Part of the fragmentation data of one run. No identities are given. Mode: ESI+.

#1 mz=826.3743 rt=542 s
Ion m/z, norm. int.
89.0584, 262
119.0523, 172
133.0857, 257
147.0480, 382
163.0786, 162
165.0680, 112
177.1081, 157
188.1048, 110
207.1043, 155
233.1161, 132
253.1436, 112
283.2606, 350
309.2777, 180
311.2930, 449
325.2675, 115
377.2184, 165
440.2746, 115
571.3613, 157
823.5530, 130
823.5927, 132
824.5776, 180
826.3750, 999

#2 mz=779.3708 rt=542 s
Ion m/z, norm. int.
89.0597, 478
115.0746, 204
119.0527, 744
133.0861, 999
147.0478, 809
149.0459, 168
159.1039, 252
163.0783, 899
167.0553, 625
177.1127, 593
189.0947, 302
207.1048, 978
221.1408, 178
225.0427, 224
233.1192, 175
239.0960, 429
251.1305, 469
283.2637, 332
299.0619, 332
311.2933, 270
355.0693, 290
777.5372, 266

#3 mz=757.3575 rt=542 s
Ion m/z, norm. int.
89.0595, 629
119.0526, 999
120.0532, 136
133.0860, 983
145.0679, 199
147.0477, 780
148.0505, 170
149.0451, 278
163.0782, 698
167.0557, 387
177.1121, 350
189.0951, 297
207.1059, 789
208.1068, 181
221.0842, 181
225.0438, 196
239.0937, 485
251.1326, 394
283.2628, 137
299.0634, 241
355.0703, 288
755.5103, 163

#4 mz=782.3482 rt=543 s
Ion m/z, norm. int.
117.0918, 37
119.0527, 75
133.0871, 60
147.0469, 81
167.0568, 46
173.1561, 36
177.1107, 52
207.1079, 58
239.0983, 39
251.0618, 45
251.1315, 40
283.2651, 87
311.2901, 41
501.2927, 39
643.4303, 105
644.4343, 63
779.5652, 38
782.3479, 999

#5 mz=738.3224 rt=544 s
Ion m/z, norm. int.
89.0606, 46
119.0530, 102
133.0863, 80
147.0471, 66
148.0496, 47
163.0785, 64
167.0551, 74
177.1119, 33
205.1252, 31
207.1047, 43
239.0950, 64
251.1308, 38
283.2643, 46
309.2769, 30
735.4371, 44
735.4845, 33
735.5254, 38
738.3231, 999

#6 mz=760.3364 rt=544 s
Ion m/z, norm. int.
89.0616, 122
119.0556, 202
133.0865, 163
144.0757, 116
167.0554, 129
168.0571, 99
173.1538, 110
207.1062, 131
235.1828, 99
277.1531, 108
283.2628, 361
307.2597, 108
309.2791, 180
311.2916, 133
475.3026, 138
502.3015, 103
599.4241, 108
644.4328, 133
727.5131, 161
757.5222, 236
758.5278, 243
760.3348, 999

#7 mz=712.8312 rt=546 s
Ion m/z, norm. int.
115.0765, 317
116.1156, 297
117.0912, 539
119.0540, 267
133.0879, 410
139.0778, 242
141.0906, 247
163.0791, 321
173.1561, 752
175.1299, 583
207.1030, 317
213.1134, 242
213.1467, 242
233.1747, 351
251.1313, 252
273.2221, 257
359.0246, 292
403.2426, 247
429.2742, 307
431.2789, 999
710.5421, 242
710.5991, 272

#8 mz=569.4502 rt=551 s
Ion m/z, norm. int.
89.0571, 134
97.1010, 94
133.0858, 166
157.1105, 65
161.1338, 74
177.1141, 64
178.1153, 65
221.1361, 65
222.9739, 64
261.1452, 291
287.1613, 82
289.1619, 134
333.1881, 393
377.2185, 221
383.3453, 67
385.2580, 122
399.2727, 104
411.3626, 999
412.3677, 154
419.2272, 67
421.2321, 89
566.6127, 70

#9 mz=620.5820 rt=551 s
Ion m/z, norm. int.
89.0598, 174
133.0875, 190
145.1037, 156
147.1139, 106
151.1013, 107
159.1157, 102
177.1128, 164
211.0965, 999
239.1499, 186
307.1787, 107
319.1776, 113
333.2067, 119
361.2354, 145
393.9729, 147
395.3679, 553
396.3681, 379
413.9763, 106
415.9706, 127
455.9992, 137
477.9898, 186
540.0048, 321
558.0195, 201

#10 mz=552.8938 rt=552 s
Ion m/z, norm. int.
289.1633, 27
298.3484, 75
333.1879, 68
377.2129, 38
549.6160, 50
550.6282, 999
552.8926, 161

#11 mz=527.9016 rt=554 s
Ion m/z, norm. int.
89.0618, 194
133.0850, 289
177.1123, 275
189.1643, 213
239.1532, 260
289.1631, 450
290.1526, 223
291.1714, 270
333.1902, 999
334.1917, 237
375.2072, 360
377.1786, 204
377.2188, 649
422.2482, 199
437.2342, 383
443.2961, 204
481.2668, 365
482.2654, 298
499.3651, 213
524.6004, 492
525.2853, 578
525.6050, 350

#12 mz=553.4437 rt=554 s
Ion m/z, norm. int.
95.0840, 22
133.1009, 27
296.3345, 18
298.3476, 90
299.3541, 18
549.6080, 17
550.6282, 818
551.5372, 22
551.6321, 606
553.4440, 999

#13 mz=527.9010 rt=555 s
Ion m/z, norm. int.
85.0996, 331
133.0898, 363
167.0881, 279
177.1112, 279
203.1266, 246
289.1663, 590
301.2625, 279
333.1904, 999
371.2469, 253
375.1903, 532
376.2042, 272
377.2148, 675
378.2101, 324
385.2654, 266
386.2592, 337
419.2225, 253
421.2372, 415
463.2519, 266
481.2578, 571
499.3676, 409
524.6037, 578
526.2703, 311

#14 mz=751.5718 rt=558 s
Ion m/z, norm. int.
115.1119, 342
117.0917, 213
173.1538, 999
174.1567, 92
175.1326, 100
185.1338, 94
227.2014, 121
231.1964, 280
233.1756, 147
283.2664, 74
289.2393, 118
311.2196, 65
347.2783, 72
369.2577, 171
371.2427, 101
429.2767, 130
485.3423, 63
487.3250, 81
503.3544, 83
545.3679, 63
709.3816, 64
749.5344, 88

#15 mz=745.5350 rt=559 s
Ion m/z, norm. int.
115.1119, 140
117.0905, 324
173.1541, 999
231.1947, 348
233.1789, 200
283.2646, 368
284.2624, 129
309.2796, 412
311.2153, 164
311.2955, 159
329.2238, 135
369.2615, 120
401.2258, 153
427.3022, 146
429.2813, 242
430.2822, 120
487.3158, 115
545.3591, 142
733.4982, 139
741.5364, 126
742.5375, 230
743.5515, 365

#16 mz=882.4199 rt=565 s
Ion m/z, norm. int.
89.0600, 524
115.0755, 147
119.0528, 527
133.0862, 999
144.0776, 112
145.0682, 180
147.0479, 592
159.1019, 227
163.0791, 571
167.0552, 212
177.1124, 545
189.0957, 224
207.1051, 599
221.0833, 120
225.0445, 124
233.1219, 157
239.0960, 265
251.1314, 332
283.2598, 157
295.1571, 162
299.0627, 131
355.0709, 166

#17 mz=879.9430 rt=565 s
Ion m/z, norm. int.
89.0597, 508
115.0740, 152
119.0523, 781
133.0862, 999
145.0677, 262
147.0479, 446
159.1011, 159
163.0789, 666
165.0557, 144
167.0554, 262
177.1126, 481
189.0944, 230
207.1055, 555
225.0446, 173
231.1430, 126
233.1177, 135
239.0946, 391
251.1326, 404
283.2630, 126
295.1585, 123
355.0695, 177
877.6365, 225

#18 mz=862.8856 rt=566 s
Ion m/z, norm. int.
89.0597, 80
119.0520, 87
133.0858, 125
145.0678, 51
147.0476, 71
159.1010, 47
163.0797, 65
167.0567, 61
177.1129, 83
189.0966, 31
207.1055, 150
208.1051, 30
239.0956, 65
240.0975, 33
251.1302, 44
283.2632, 40
309.2794, 98
310.2852, 26
859.6329, 49
862.8842, 999

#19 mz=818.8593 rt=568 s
Ion m/z, norm. int.
89.0594, 76
119.0528, 55
133.0862, 136
147.0469, 111
163.0784, 81
167.0561, 46
189.0934, 48
207.1052, 86
239.0987, 60
251.1324, 50
309.2780, 78
815.6525, 59
816.6393, 48
818.8582, 999

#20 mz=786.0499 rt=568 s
Ion m/z, norm. int.
115.1122, 46
117.0911, 45
173.1539, 124
174.1582, 14
185.1339, 16
214.1553, 38
231.1962, 42
232.1979, 15
283.2637, 19
289.2372, 30
311.2229, 19
311.2978, 13
369.2635, 15
371.2390, 15
387.2705, 22
429.2835, 23
501.2830, 15
503.3537, 21
545.3674, 15
680.4568, 14
783.5666, 15
786.0491, 999

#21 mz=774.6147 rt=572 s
Ion m/z, norm. int.
173.1540, 19
283.2636, 79
284.2654, 23
309.2805, 14
772.5781, 18
774.6155, 999

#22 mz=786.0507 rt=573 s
Ion m/z, norm. int.
89.0593, 23
115.1119, 39
133.0862, 30
171.1352, 25
173.1537, 80
174.1558, 23
177.1141, 40
231.1955, 28
281.2531, 21
283.2641, 999
284.2672, 207
309.2789, 33
327.2924, 31
333.1912, 27
377.2180, 32
421.2374, 25
471.2925, 24
501.2841, 22
590.3763, 23
783.5682, 48
784.5500, 24
786.0507, 548

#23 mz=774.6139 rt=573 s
Ion m/z, norm. int.
95.0872, 27
133.0858, 62
173.1542, 57
177.1118, 27
227.2031, 30
233.1766, 27
283.2639, 999
284.2665, 189
285.2656, 49
325.2726, 25
377.2133, 34
391.1984, 26
421.2488, 26
486.2867, 26
487.3090, 36
488.3111, 25
513.3423, 26
517.3385, 33
771.5687, 89
772.5245, 28
772.5826, 54
774.6132, 263

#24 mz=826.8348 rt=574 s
Ion m/z, norm. int.
89.0611, 58
133.0663, 40
133.0874, 101
171.1375, 80
177.1119, 102
255.2356, 102
283.2640, 999
284.2680, 121
285.2730, 73
309.2769, 113
310.2858, 41
311.2939, 51
421.2372, 37
437.2430, 38
515.3441, 54
527.3491, 45
804.1833, 41
804.5193, 78
823.5253, 43
823.5700, 44
823.6235, 40
826.8407, 51

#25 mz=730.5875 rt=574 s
Ion m/z, norm. int.
283.2648, 34
730.5885, 999

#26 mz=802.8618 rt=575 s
Ion m/z, norm. int.
95.0850, 22
117.0912, 25
133.0876, 30
171.1388, 26
177.1132, 37
255.2317, 29
281.2494, 20
283.2642, 999
284.2674, 210
285.2678, 28
309.2795, 47
311.2961, 46
333.1893, 33
377.2161, 61
421.2411, 21
800.5779, 26

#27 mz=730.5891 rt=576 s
Ion m/z, norm. int.
269.2481, 11
283.2292, 12
283.2637, 182
284.2680, 39
307.2205, 14
417.2261, 39
418.2289, 14
421.2412, 12
429.2662, 12
431.2815, 15
447.2738, 18
471.2936, 12
727.5067, 14
727.5738, 25
727.6274, 21
728.5171, 18
728.5748, 24
730.5895, 999

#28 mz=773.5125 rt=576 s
Ion m/z, norm. int.
95.0856, 21
133.0862, 34
177.1142, 42
255.2340, 33
283.1781, 22
283.2639, 999
284.2675, 166
285.2728, 31
289.1600, 20
309.2816, 27
311.2962, 40
333.1884, 25
377.2150, 40
421.2438, 35
457.2781, 22
771.5934, 196

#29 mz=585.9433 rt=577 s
Ion m/z, norm. int.
89.0623, 173
97.1028, 81
115.0752, 62
128.1709, 75
133.0852, 229
177.1129, 146
221.1432, 68
256.2403, 68
283.2626, 191
289.1624, 229
301.1793, 90
331.1735, 119
333.1909, 277
343.2067, 65
377.2143, 209
419.2272, 83
421.2346, 132
427.3008, 126
569.3171, 71
582.4832, 93
583.4033, 68
583.4891, 999

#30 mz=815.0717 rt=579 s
Ion m/z, norm. int.
115.1130, 98
117.0903, 22
173.1546, 150
185.1341, 25
214.1532, 27
231.1977, 70
233.1753, 26
283.2641, 129
284.2665, 23
309.2798, 64
311.2223, 24
369.2628, 20
371.2406, 31
388.2776, 21
430.2879, 24
445.3118, 24
485.3490, 18
487.3268, 20
501.2826, 18
561.3942, 18
812.5952, 20
815.0715, 999

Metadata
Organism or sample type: Homo sapiens
Instrument: maXis
Sample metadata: method: reverse phase C18, ESI positive, maXis Impact HD; time: clinic visit; material: hand skin swab; side: Left; clinical group: transplant recipients, chronic illness; extract: methanol 100%; treatment: immunosuppressant therapy after organ transplant
Title: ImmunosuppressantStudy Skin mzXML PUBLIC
